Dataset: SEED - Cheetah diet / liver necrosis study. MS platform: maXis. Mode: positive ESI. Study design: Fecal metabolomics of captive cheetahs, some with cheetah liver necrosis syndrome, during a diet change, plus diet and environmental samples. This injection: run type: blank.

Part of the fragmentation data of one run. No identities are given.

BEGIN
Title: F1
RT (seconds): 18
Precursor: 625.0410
MZ | RA
622.0286 | 100.0
623.0312 | 18.0
540.0052 | 11.9
477.9887 | 5.0
558.0157 | 3.9
393.9699 | 2.6
475.9917 | 2.3
455.9883 | 2.2
END

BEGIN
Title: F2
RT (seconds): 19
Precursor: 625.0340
MZ | RA
622.0287 | 100.0
623.0322 | 17.2
540.0064 | 11.1
477.9900 | 4.7
558.0173 | 3.3
475.9931 | 2.7
393.9705 | 2.5
END

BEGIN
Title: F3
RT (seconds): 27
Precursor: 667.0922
MZ | RA
622.0309 | 100.0
623.0338 | 13.5
540.0070 | 12.8
602.0154 | 4.9
END

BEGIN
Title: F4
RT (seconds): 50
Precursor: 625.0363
MZ | RA
622.0290 | 100.0
623.0319 | 18.0
540.0072 | 11.3
477.9907 | 4.1
558.0170 | 3.7
393.9705 | 2.4
475.9958 | 2.2
END

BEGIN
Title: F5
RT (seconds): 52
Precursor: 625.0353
MZ | RA
622.0284 | 100.0
623.0317 | 17.9
540.0067 | 10.6
477.9901 | 3.6
558.0189 | 3.5
455.9869 | 2.2
393.9723 | 2.0
END

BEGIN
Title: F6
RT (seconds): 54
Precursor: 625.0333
MZ | RA
622.0289 | 100.0
623.0311 | 19.2
540.0063 | 11.9
477.9891 | 4.1
558.0174 | 3.9
475.9937 | 2.7
455.9879 | 2.4
393.9715 | 2.2
541.0102 | 2.1
END

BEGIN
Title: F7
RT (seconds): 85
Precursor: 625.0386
MZ | RA
622.0288 | 100.0
623.0330 | 18.0
540.0059 | 12.3
477.9890 | 5.2
558.0179 | 4.3
475.9936 | 3.4
393.9721 | 3.2
455.9870 | 3.2
541.0081 | 2.2
END

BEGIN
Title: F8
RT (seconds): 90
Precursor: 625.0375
MZ | RA
622.0290 | 100.0
623.0313 | 18.5
540.0066 | 12.1
477.9894 | 5.0
558.0181 | 4.3
393.9712 | 2.7
475.9926 | 2.6
455.9893 | 2.4
END

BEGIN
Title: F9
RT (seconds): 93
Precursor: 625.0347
MZ | RA
622.0284 | 100.0
623.0318 | 18.1
540.0069 | 11.3
477.9891 | 4.6
558.0173 | 4.1
393.9700 | 2.7
475.9921 | 2.6
455.9883 | 2.1
413.9778 | 2.0
END

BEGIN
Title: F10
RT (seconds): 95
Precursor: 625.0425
MZ | RA
622.0288 | 100.0
623.0320 | 18.5
540.0063 | 11.6
477.9898 | 4.9
558.0165 | 4.0
475.9943 | 2.9
393.9726 | 2.7
455.9880 | 2.4
END

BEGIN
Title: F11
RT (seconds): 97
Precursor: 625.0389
MZ | RA
622.0289 | 100.0
623.0316 | 18.4
540.0066 | 11.8
477.9891 | 4.9
558.0181 | 3.8
475.9926 | 2.6
393.9706 | 2.4
455.9876 | 2.2
END

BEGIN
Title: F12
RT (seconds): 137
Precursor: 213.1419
MZ | RA
129.0480 | 100.0
111.0368 | 63.5
113.0173 | 24.3
145.0427 | 23.5
95.0058 | 21.3
127.0315 | 18.4
213.1420 | 17.2
195.1310 | 14.6
179.1003 | 8.6
130.0496 | 8.2
100.0190 | 6.1
177.0855 | 5.8
131.0440 | 5.5
77.0035 | 5.3
90.9013 | 4.8
97.0015 | 4.2
84.9591 | 3.9
105.0694 | 3.7
132.0289 | 3.7
131.0269 | 3.3
131.9274 | 3.1
112.9917 | 3.0
END

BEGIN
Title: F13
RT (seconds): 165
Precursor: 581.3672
MZ | RA
581.3686 | 100.0
558.0165 | 4.6
END

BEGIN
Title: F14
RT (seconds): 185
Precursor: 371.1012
MZ | RA
285.0094 | 100.0
267.0000 | 80.5
73.0459 | 49.4
299.0635 | 40.4
268.9813 | 32.5
287.0052 | 28.4
268.0038 | 28.2
286.0092 | 22.5
281.0520 | 22.2
368.4253 | 19.2
250.9682 | 16.6
265.0204 | 16.3
283.0331 | 15.2
324.3272 | 14.2
369.2982 | 14.2
149.0462 | 14.1
167.0516 | 13.0
301.0576 | 13.0
269.9832 | 10.3
251.9716 | 9.4
300.0651 | 9.3
225.0462 | 9.0
91.0563 | 8.2
303.0177 | 7.5
284.0296 | 6.2
74.0482 | 5.9
355.0737 | 5.6
283.2669 | 5.2
END

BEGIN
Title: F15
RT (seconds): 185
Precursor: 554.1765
MZ | RA
551.6335 | 100.0
355.0715 | 37.9
223.0656 | 37.3
550.6346 | 36.2
552.6380 | 29.8
299.0609 | 24.4
225.0452 | 18.4
281.0506 | 15.8
266.9978 | 14.2
311.2906 | 11.4
207.0336 | 10.8
356.0678 | 10.6
357.0645 | 9.0
282.0558 | 8.0
301.0664 | 5.5
END

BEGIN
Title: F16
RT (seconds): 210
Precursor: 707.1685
MZ | RA
707.1675 | 100.0
357.0676 | 15.0
356.0704 | 9.4
299.0622 | 7.9
223.0634 | 7.8
361.0214 | 6.8
343.0101 | 4.9
287.0069 | 4.7
355.0703 | 4.5
225.0573 | 3.9
341.0139 | 3.8
429.0870 | 3.6
266.9996 | 3.5
371.1575 | 3.4
358.0660 | 3.0
301.0580 | 2.9
270.3215 | 2.7
73.0456 | 2.6
149.0445 | 2.6
373.0980 | 2.5
431.0817 | 2.5
300.0649 | 2.5
359.0281 | 2.4
END

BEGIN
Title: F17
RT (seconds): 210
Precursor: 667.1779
MZ | RA
359.0276 | 100.0
341.0170 | 78.5
225.0423 | 50.3
355.0687 | 45.9
360.0277 | 44.1
239.0953 | 38.0
149.0452 | 34.0
285.0088 | 30.5
311.2929 | 27.7
429.0877 | 26.8
356.0695 | 21.8
299.0648 | 18.9
207.0324 | 18.1
73.0461 | 16.7
147.0637 | 16.4
281.0504 | 14.9
430.0914 | 14.9
167.0561 | 14.5
266.9972 | 14.5
343.0075 | 14.4
361.0231 | 13.5
342.0169 | 12.7
221.0835 | 10.7
286.0119 | 10.0
300.0614 | 8.6
418.9970 | 8.2
431.0921 | 7.9
241.0900 | 7.4
END

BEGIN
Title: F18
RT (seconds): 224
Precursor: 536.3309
MZ | RA
282.2801 | 100.0
309.1029 | 30.9
299.3048 | 28.0
283.2821 | 27.0
365.1698 | 26.0
281.2995 | 20.3
253.0386 | 18.2
355.0750 | 13.0
223.0650 | 12.9
363.7890 | 11.8
363.1740 | 10.9
426.7935 | 10.6
356.0746 | 8.2
285.0162 | 7.7
310.1094 | 7.7
300.3097 | 7.3
256.2573 | 6.1
299.0651 | 6.1
408.7866 | 5.9
224.0653 | 5.8
381.8008 | 5.2
318.7942 | 4.9
147.1178 | 4.9
282.2392 | 4.6
225.0451 | 4.4
END

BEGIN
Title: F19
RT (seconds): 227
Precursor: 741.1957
MZ | RA
299.0613 | 100.0
281.0513 | 87.2
359.0283 | 56.0
225.0420 | 43.8
239.0945 | 40.5
300.0636 | 39.9
415.0353 | 36.3
341.0178 | 33.8
355.0728 | 32.0
149.0450 | 29.5
167.0556 | 29.3
147.0659 | 27.7
285.0104 | 23.4
221.0854 | 20.4
301.0608 | 19.5
361.0282 | 19.0
416.0406 | 17.7
282.0540 | 16.8
429.0916 | 15.0
207.0340 | 14.9
360.0267 | 14.9
326.9655 | 14.1
344.9752 | 14.1
342.0176 | 13.4
240.0967 | 11.8
283.0476 | 10.5
226.0448 | 9.4
417.0344 | 8.3
END

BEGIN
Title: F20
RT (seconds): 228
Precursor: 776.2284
MZ | RA
355.0702 | 100.0
299.0628 | 45.8
429.0905 | 26.2
356.0717 | 25.2
359.0273 | 24.5
371.1023 | 21.5
357.0636 | 19.5
281.0522 | 19.0
285.0072 | 17.4
223.0646 | 16.1
341.0172 | 14.7
266.9976 | 12.1
301.0571 | 10.9
167.0533 | 10.8
73.0459 | 10.4
430.0928 | 10.4
372.0977 | 10.2
300.0591 | 9.9
360.0294 | 9.3
342.0224 | 8.8
361.0281 | 8.6
415.0336 | 8.4
373.0966 | 8.1
282.0552 | 7.6
268.9891 | 7.2
445.1194 | 7.2
224.0652 | 7.1
149.0452 | 6.9
END

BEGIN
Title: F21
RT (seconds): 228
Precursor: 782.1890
MZ | RA
782.1879 | 100.0
357.0692 | 13.0
355.0717 | 9.5
299.0597 | 8.4
356.0693 | 8.3
431.0887 | 6.3
301.0608 | 5.5
432.0879 | 5.4
266.9972 | 5.3
372.1003 | 4.8
373.0969 | 4.8
225.0565 | 4.6
358.0656 | 4.5
286.9987 | 4.0
END

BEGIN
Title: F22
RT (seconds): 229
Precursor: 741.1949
MZ | RA
299.0624 | 100.0
281.0524 | 67.6
149.0449 | 64.3
359.0288 | 58.2
239.0949 | 43.4
167.0557 | 38.1
221.0846 | 33.4
355.0677 | 29.3
415.0339 | 29.2
300.0626 | 28.3
225.0415 | 27.3
341.0193 | 25.7
147.0651 | 25.6
282.0508 | 22.8
361.0276 | 16.6
360.0279 | 16.3
73.0452 | 16.3
344.9783 | 15.3
301.0574 | 13.5
285.0097 | 12.3
416.0357 | 11.9
417.0351 | 11.8
267.0009 | 10.9
429.0843 | 10.5
356.0768 | 10.0
207.0334 | 9.6
326.9662 | 9.1
342.0181 | 8.4
END

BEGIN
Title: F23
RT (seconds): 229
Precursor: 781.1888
MZ | RA
781.1882 | 100.0
355.0688 | 25.6
356.0744 | 18.8
357.0655 | 15.2
301.0602 | 8.5
371.1017 | 7.7
225.0438 | 7.4
299.0747 | 7.1
281.0551 | 6.6
341.0159 | 6.6
300.0622 | 6.1
360.0338 | 5.6
223.0612 | 5.4
149.0441 | 5.2
359.0322 | 5.2
283.0492 | 5.1
430.0886 | 5.0
447.1223 | 5.0
373.0980 | 4.9
282.0517 | 4.6
342.0256 | 4.6
227.0366 | 4.4
431.0778 | 4.4
429.1007 | 4.2
END

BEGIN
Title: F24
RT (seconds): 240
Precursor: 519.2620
MZ | RA
519.2606 | 100.0
363.1712 | 39.7
307.1114 | 18.3
251.0484 | 16.5
364.1792 | 12.7
419.2380 | 7.0
517.3752 | 6.8
308.1101 | 4.4
381.1858 | 2.6
299.0562 | 2.6
END

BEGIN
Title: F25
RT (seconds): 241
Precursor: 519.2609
MZ | RA
519.2625 | 100.0
363.1725 | 31.7
307.1102 | 23.5
251.0468 | 16.3
517.3707 | 13.8
419.2335 | 7.5
299.0605 | 7.0
364.1790 | 6.9
308.1147 | 6.3
190.9037 | 5.0
121.0145 | 4.4
420.2309 | 4.1
END

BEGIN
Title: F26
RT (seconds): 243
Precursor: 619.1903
MZ | RA
540.0065 | 100.0
477.9904 | 42.6
558.0168 | 30.4
475.9938 | 23.8
393.9717 | 22.8
455.9877 | 19.4
413.9776 | 14.8
331.9543 | 12.5
415.9734 | 11.5
351.9602 | 8.5
457.9842 | 7.4
541.0079 | 6.7
353.9546 | 5.8
289.9430 | 5.6
269.9360 | 5.2
290.9276 | 4.8
311.9495 | 4.3
291.9400 | 4.1
373.9615 | 3.9
309.9496 | 3.6
478.9760 | 3.6
125.9903 | 3.6
352.9420 | 3.4
333.9483 | 3.3
395.9659 | 3.2
371.9698 | 3.0
247.9326 | 2.9
414.9629 | 2.8
END

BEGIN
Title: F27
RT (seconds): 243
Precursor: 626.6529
MZ | RA
623.0298 | 100.0
624.0339 | 78.2
625.0363 | 11.8
541.0018 | 10.5
542.0045 | 5.8
622.0292 | 5.2
478.9926 | 5.1
559.0355 | 5.0
393.9727 | 4.9
190.8988 | 3.8
540.0068 | 3.8
394.9732 | 3.5
480.0053 | 3.5
457.0015 | 3.2
355.0711 | 3.0
477.9918 | 2.9
413.9765 | 2.6
415.9704 | 2.6
622.9258 | 2.6
545.4146 | 2.4
245.9337 | 2.3
560.0037 | 2.2
299.0522 | 2.2
395.9709 | 2.2
END

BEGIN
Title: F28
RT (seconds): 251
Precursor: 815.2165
MZ | RA
355.0703 | 100.0
299.0636 | 40.8
239.0932 | 31.3
356.0696 | 30.6
415.0354 | 16.1
149.0442 | 15.7
221.0856 | 15.4
281.0538 | 13.5
341.0155 | 13.3
300.0601 | 13.1
357.0702 | 12.4
225.0436 | 12.1
359.0265 | 12.1
266.9973 | 11.1
240.0899 | 10.3
222.0853 | 8.9
167.0528 | 8.5
418.9914 | 8.4
301.0562 | 8.1
360.0319 | 7.2
73.0452 | 6.9
400.9822 | 6.9
285.0069 | 6.5
358.0648 | 6.1
190.9039 | 5.9
381.2923 | 5.7
147.0635 | 5.1
END

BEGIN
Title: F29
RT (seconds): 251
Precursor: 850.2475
MZ | RA
355.0710 | 100.0
356.0691 | 48.4
371.1024 | 45.6
359.0289 | 29.2
429.0887 | 26.2
372.1037 | 23.8
299.0634 | 22.3
285.0100 | 20.6
223.0650 | 20.1
357.0719 | 18.7
430.0927 | 14.5
341.0176 | 14.4
266.9978 | 12.1
281.0500 | 11.4
297.0850 | 10.0
445.1174 | 9.2
342.0195 | 8.3
446.1287 | 8.2
225.0472 | 8.0
361.0259 | 7.9
300.0644 | 7.9
149.0412 | 7.2
224.0653 | 7.2
373.0948 | 7.0
431.0986 | 6.3
358.0725 | 6.1
360.0327 | 6.1
301.0569 | 5.9
END

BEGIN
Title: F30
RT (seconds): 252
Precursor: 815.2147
MZ | RA
355.0709 | 100.0
299.0628 | 70.7
356.0692 | 46.2
239.0987 | 40.4
221.0827 | 39.5
285.0102 | 38.5
281.0499 | 32.9
357.0651 | 26.1
149.0427 | 20.9
359.0323 | 20.0
167.0551 | 19.2
225.0416 | 19.1
300.0613 | 15.6
415.0388 | 15.4
286.0072 | 14.1
266.9973 | 13.7
240.0943 | 13.5
147.0672 | 13.2
73.0454 | 11.1
295.1012 | 10.2
341.0172 | 9.9
282.0485 | 8.7
222.0847 | 8.4
361.0307 | 8.2
360.0268 | 8.1
326.9660 | 7.7
400.9862 | 7.6
283.0553 | 7.3
END

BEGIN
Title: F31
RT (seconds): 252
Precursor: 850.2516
MZ | RA
355.0704 | 100.0
356.0696 | 41.8
371.1015 | 36.3
359.0281 | 23.0
285.0091 | 20.3
429.0883 | 19.9
299.0624 | 18.4
223.0640 | 17.5
341.0176 | 14.6
372.1007 | 11.9
281.0525 | 11.8
357.0649 | 11.8
286.0119 | 8.6
373.0852 | 6.8
297.0826 | 6.6
445.1219 | 6.6
360.0302 | 6.3
224.0695 | 5.8
149.0422 | 5.4
167.0549 | 5.3
301.0659 | 5.1
431.0909 | 4.8
355.0186 | 4.4
358.0670 | 4.3
73.0454 | 3.9
300.0623 | 3.5
415.0311 | 3.4
225.0482 | 3.3
END

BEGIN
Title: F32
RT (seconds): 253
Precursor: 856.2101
MZ | RA
856.2073 | 100.0
357.0712 | 24.1
355.0658 | 19.4
356.0708 | 17.7
359.0318 | 13.2
371.1032 | 11.1
281.0530 | 9.0
431.0900 | 7.6
361.0298 | 7.4
299.0679 | 7.3
372.0992 | 6.6
285.0135 | 5.9
190.9011 | 5.8
300.0583 | 5.3
188.9062 | 5.2
END

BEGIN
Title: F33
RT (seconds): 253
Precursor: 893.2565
MZ | RA
355.0685 | 100.0
299.0625 | 33.6
281.0529 | 27.4
356.0728 | 25.2
359.0248 | 19.2
357.0649 | 19.0
429.0919 | 15.1
371.1019 | 14.6
239.0966 | 13.6
73.0487 | 12.3
221.0856 | 12.1
415.0416 | 11.6
341.0195 | 10.9
300.0638 | 10.6
285.0056 | 10.3
372.1064 | 10.2
286.0127 | 9.5
149.0452 | 9.3
223.0600 | 8.9
225.0442 | 8.7
373.0923 | 8.4
190.9029 | 8.4
503.1165 | 8.1
445.1233 | 7.7
342.0127 | 7.4
360.0316 | 7.1
430.0944 | 6.5
358.0701 | 6.3
END

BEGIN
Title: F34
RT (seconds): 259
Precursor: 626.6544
MZ | RA
623.0344 | 100.0
624.0348 | 75.0
541.0077 | 11.4
559.0162 | 7.9
542.0118 | 5.9
190.8995 | 5.5
351.9567 | 5.2
625.0368 | 4.3
456.9853 | 4.0
622.0219 | 4.0
622.9219 | 4.0
478.9904 | 3.9
393.9666 | 3.3
477.9891 | 3.3
540.0052 | 3.0
289.9450 | 2.6
352.9499 | 2.6
414.9755 | 2.5
END

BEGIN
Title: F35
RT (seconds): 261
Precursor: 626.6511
MZ | RA
623.0312 | 100.0
624.0340 | 78.6
541.0090 | 14.2
190.9016 | 7.8
625.0303 | 7.6
542.0091 | 7.3
393.9693 | 5.9
476.9970 | 5.6
394.9654 | 5.6
456.9913 | 4.8
478.9927 | 4.5
560.0115 | 4.0
559.0166 | 3.6
333.9523 | 3.5
457.9906 | 3.4
623.3826 | 3.2
243.9418 | 3.1
269.9335 | 3.1
455.9951 | 3.1
413.9678 | 3.0
539.9919 | 3.0
331.9185 | 2.9
603.0244 | 2.9
354.9522 | 2.8
289.9395 | 2.8
622.0303 | 2.8
355.0707 | 2.7
569.3239 | 2.7
END

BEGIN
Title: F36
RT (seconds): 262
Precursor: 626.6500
MZ | RA
623.0300 | 100.0
624.0347 | 65.5
541.0048 | 16.0
478.9935 | 10.3
190.8979 | 7.4
542.0123 | 7.1
393.9798 | 6.9
477.9953 | 4.9
416.9779 | 4.7
625.0375 | 4.1
622.0278 | 4.0
476.9994 | 3.9
559.0128 | 3.9
394.9727 | 3.7
543.0145 | 3.5
479.9886 | 3.4
415.9749 | 3.2
229.9191 | 3.0
245.9404 | 2.9
289.9480 | 2.8
351.9597 | 2.7
622.9578 | 2.7
624.3777 | 2.7
167.9981 | 2.5
457.9834 | 2.5
END

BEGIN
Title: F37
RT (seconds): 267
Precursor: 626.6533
MZ | RA
623.0318 | 100.0
624.0335 | 69.2
541.0050 | 22.5
625.0376 | 11.8
190.8994 | 10.4
478.9938 | 8.9
456.9773 | 8.4
559.0278 | 8.4
542.0059 | 7.3
394.9768 | 6.2
477.0024 | 6.1
355.0687 | 5.0
622.0261 | 4.6
457.9868 | 4.5
539.9983 | 4.4
417.9778 | 4.2
311.3023 | 3.5
478.0107 | 3.3
331.9536 | 3.2
414.9856 | 3.0
END

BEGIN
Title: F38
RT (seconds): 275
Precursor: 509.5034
MZ | RA
282.2798 | 100.0
254.2484 | 70.3
283.2814 | 31.8
271.2715 | 18.3
299.3058 | 15.7
255.2484 | 10.0
507.3254 | 9.2
253.2671 | 7.7
281.2928 | 7.3
226.2150 | 6.9
256.2616 | 5.5
310.3124 | 5.4
318.7952 | 5.4
END

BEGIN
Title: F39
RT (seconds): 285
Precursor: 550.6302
MZ | RA
550.6282 | 100.0
298.3468 | 3.9
282.2793 | 2.4
END

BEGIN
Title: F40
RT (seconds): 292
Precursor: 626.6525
MZ | RA
623.0307 | 100.0
624.0331 | 84.7
190.9018 | 16.2
541.0084 | 13.6
625.0395 | 10.4
542.0084 | 9.9
559.0213 | 9.2
479.9895 | 6.7
476.9987 | 6.5
623.3658 | 5.2
478.9868 | 5.1
393.9743 | 4.9
477.9862 | 4.7
223.0610 | 4.0
124.0885 | 3.9
539.9988 | 3.8
414.9754 | 3.8
456.9897 | 3.8
359.0319 | 3.7
END

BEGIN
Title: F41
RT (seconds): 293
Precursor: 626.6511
MZ | RA
623.0339 | 100.0
624.0366 | 51.1
625.0388 | 10.6
541.0139 | 8.4
478.9901 | 8.2
542.0117 | 7.4
477.9846 | 7.0
393.9655 | 6.0
190.9046 | 5.9
622.0327 | 5.8
457.9976 | 4.6
191.9049 | 4.3
355.0689 | 4.1
204.9725 | 3.9
289.9548 | 3.9
456.9890 | 3.9
END

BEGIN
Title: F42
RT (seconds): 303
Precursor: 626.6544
MZ | RA
623.0351 | 100.0
624.0346 | 82.3
541.0117 | 22.9
559.0269 | 13.6
190.8992 | 13.4
623.3867 | 11.4
542.0064 | 11.0
355.0689 | 10.6
478.9954 | 10.0
476.9999 | 8.8
625.0350 | 8.8
477.9925 | 8.2
333.9504 | 7.2
309.9533 | 6.8
393.9773 | 6.7
351.9627 | 6.5
299.0635 | 6.4
124.0848 | 5.8
349.9616 | 5.6
250.8596 | 5.5
414.9928 | 5.5
223.0624 | 5.5
80.9472 | 5.4
END

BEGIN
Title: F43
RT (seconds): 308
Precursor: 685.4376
MZ | RA
685.4364 | 100.0
190.9037 | 2.4
END

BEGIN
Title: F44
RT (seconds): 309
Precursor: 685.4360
MZ | RA
685.4352 | 100.0
683.4382 | 0.6
END

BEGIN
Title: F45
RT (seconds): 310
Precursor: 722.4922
MZ | RA
685.4352 | 100.0
686.4415 | 39.1
495.2693 | 36.5
607.3920 | 33.7
551.3308 | 29.9
663.4475 | 23.2
552.3329 | 15.8
496.2682 | 10.3
608.3903 | 10.0
664.4584 | 7.7
609.4022 | 4.3
439.2127 | 3.0
665.4656 | 2.7
440.2047 | 2.2
497.2747 | 2.2
END

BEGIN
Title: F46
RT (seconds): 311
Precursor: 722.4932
MZ | RA
685.4360 | 100.0
551.3317 | 32.8
686.4382 | 27.0
607.3936 | 26.3
495.2683 | 23.0
663.4508 | 18.1
608.3922 | 17.8
552.3363 | 13.4
496.2663 | 9.3
439.2057 | 8.7
664.4525 | 7.5
685.3521 | 3.9
686.3522 | 3.4
665.4558 | 3.3
497.2742 | 3.0
440.2094 | 2.2
END

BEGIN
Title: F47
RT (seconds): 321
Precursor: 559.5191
MZ | RA
559.5181 | 100.0
107.9673 | 2.6
END

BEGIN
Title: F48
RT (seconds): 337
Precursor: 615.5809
MZ | RA
615.5828 | 100.0
559.5172 | 5.0
END

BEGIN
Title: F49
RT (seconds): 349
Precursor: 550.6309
MZ | RA
550.6287 | 100.0
298.3445 | 2.6
548.3499 | 1.9
END

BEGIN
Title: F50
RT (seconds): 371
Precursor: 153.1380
MZ | RA
153.1378 | 100.0
125.1064 | 10.3
98.0834 | 6.7
96.0798 | 4.5
111.0913 | 4.4
136.0865 | 3.6
137.1014 | 3.3
122.0836 | 3.2
END

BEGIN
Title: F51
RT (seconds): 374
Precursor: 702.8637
MZ | RA
226.9515 | 100.0
158.9644 | 28.2
362.9263 | 14.6
430.9135 | 7.3
294.9381 | 4.8
90.9740 | 4.3
227.9543 | 3.1
END
